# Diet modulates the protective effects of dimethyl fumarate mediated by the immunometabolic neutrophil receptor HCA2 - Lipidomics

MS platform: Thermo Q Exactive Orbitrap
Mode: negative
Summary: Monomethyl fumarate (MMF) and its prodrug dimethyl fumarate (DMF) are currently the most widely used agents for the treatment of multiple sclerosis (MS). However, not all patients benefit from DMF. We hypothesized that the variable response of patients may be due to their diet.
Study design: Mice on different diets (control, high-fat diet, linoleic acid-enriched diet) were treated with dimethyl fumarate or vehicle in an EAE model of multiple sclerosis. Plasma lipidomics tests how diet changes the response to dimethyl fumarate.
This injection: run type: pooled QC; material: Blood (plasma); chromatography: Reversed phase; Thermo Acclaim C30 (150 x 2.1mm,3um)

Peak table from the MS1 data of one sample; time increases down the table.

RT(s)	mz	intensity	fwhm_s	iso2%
285	355.1592	8.6e4	8	-
285	594.3979	6.8e4	7	-
285	1249.6949	6.7e4	10	27
285	381.1066	4.3e4	8	-
286	515.3311	5.0e4	13	-
286	757.1637	3.4e4	8	-
288	281.2493	8.4e4	13	-
288	349.2370	7.1e4	8	-
288	407.1226	3.5e4	6	-
288	417.1515	3.4e4	6	-
289	708.4907	2.6e5	9	12
289	622.4114	1.3e5	12	-
289	562.3897	1.3e5	10	9
289	366.2272	6.0e4	8	-
289	936.3352	5.3e4	9	-
289	311.2963	4.3e4	12	-
289	1265.6342	4.2e4	8	-
289	411.2079	3.8e4	9	-
291	536.3740	5.4e5	10	6
291	666.4380	4.1e5	10	10
291	663.4748	2.0e5	10	7
291	603.4530	1.6e5	10	-
291	664.3838	1.1e5	10	-
291	732.3715	8.3e4	10	-
291	800.3596	6.2e4	10	-
291	868.3471	5.3e4	9	-
291	734.4257	4.9e4	10	-
291	381.1750	4.0e4	9	-
291	729.1811	3.7e4	6	-
291	1004.3228	3.5e4	10	-
292	606.4159	1.9e5	15	8
292	802.4143	3.7e4	10	-
295	958.5718	1.3e5	9	22
295	629.4679	8.3e4	16	-
295	440.0815	4.1e4	17	-
296	752.5170	5.5e4	6	-
299	1314.7187	3.8e5	7	32
299	987.6221	2.2e5	7	-
299	648.4259	8.9e4	13	-
299	603.3917	5.0e4	10	-
300	941.2182	3.6e5	11	-
300	465.3390	3.4e5	11	-
300	1009.2048	2.4e5	11	-
300	663.2508	2.3e5	9	-
300	1577.8654	2.0e5	6	-
300	900.2769	2.0e5	9	-
300	887.2453	1.9e5	9	-
300	731.2377	1.7e5	6	-
300	689.4893	1.6e5	16	-
300	751.2705	1.5e5	9	-
300	1497.4964	1.1e5	6	-
300	931.1888	1.0e5	11	-
300	799.2246	9.8e4	13	-
300	487.3793	9.0e4	14	-
300	999.1773	7.7e4	11	-
302	805.2425	5.7e5	11	-
302	1225.5482	5.0e5	6	20
302	1441.8931	3.6e5	6	-
302	832.2895	3.3e5	9	-
302	1293.5336	2.9e5	8	38
302	491.3200	2.9e5	11	-
302	595.2629	2.5e5	9	-
302	727.2262	2.5e5	9	52
302	1361.5213	2.5e5	6	-
302	1510.8851	2.3e5	6	-
302	591.2509	2.1e5	8	-
302	1077.1917	1.8e5	11	-
302	1079.5440	1.8e5	6	-
302	1011.5569	1.7e5	8	-
302	795.2134	1.5e5	11	43
302	781.4699	1.2e5	9	-
302	1429.5097	1.2e5	8	-
302	1215.5193	1.2e5	6	-
302	1036.2513	1.1e5	9	-
302	955.2334	1.0e5	11	-
302	1145.1800	1.0e5	9	-
302	573.4535	9.9e4	40	-
302	593.2476	9.9e4	9	-
302	754.2440	9.3e4	11	-
302	341.9998	9.3e4	24	-
302	661.2371	9.0e4	9	-
302	1003.1865	7.3e4	8	-
302	473.3646	7.2e4	28	-
302	615.2945	6.0e4	9	-
304	873.2299	4.8e5	11	-
304	465.2770	2.7e5	11	-
304	659.2385	2.4e5	9	-
304	577.3183	2.2e5	11	-
304	593.4788	1.8e5	11	-
304	968.2651	1.4e5	11	-
304	863.2012	1.2e5	11	-
304	1023.2200	1.0e5	11	-
304	611.2345	1.0e5	8	-
304	1104.2392	9.6e4	9	-
304	819.2581	9.0e4	11	-
304	815.1979	9.0e4	9	-
304	683.2831	8.3e4	9	-
304	547.3075	8.2e4	9	-
304	465.5682	6.5e4	5	-
304	865.2010	6.2e4	13	-
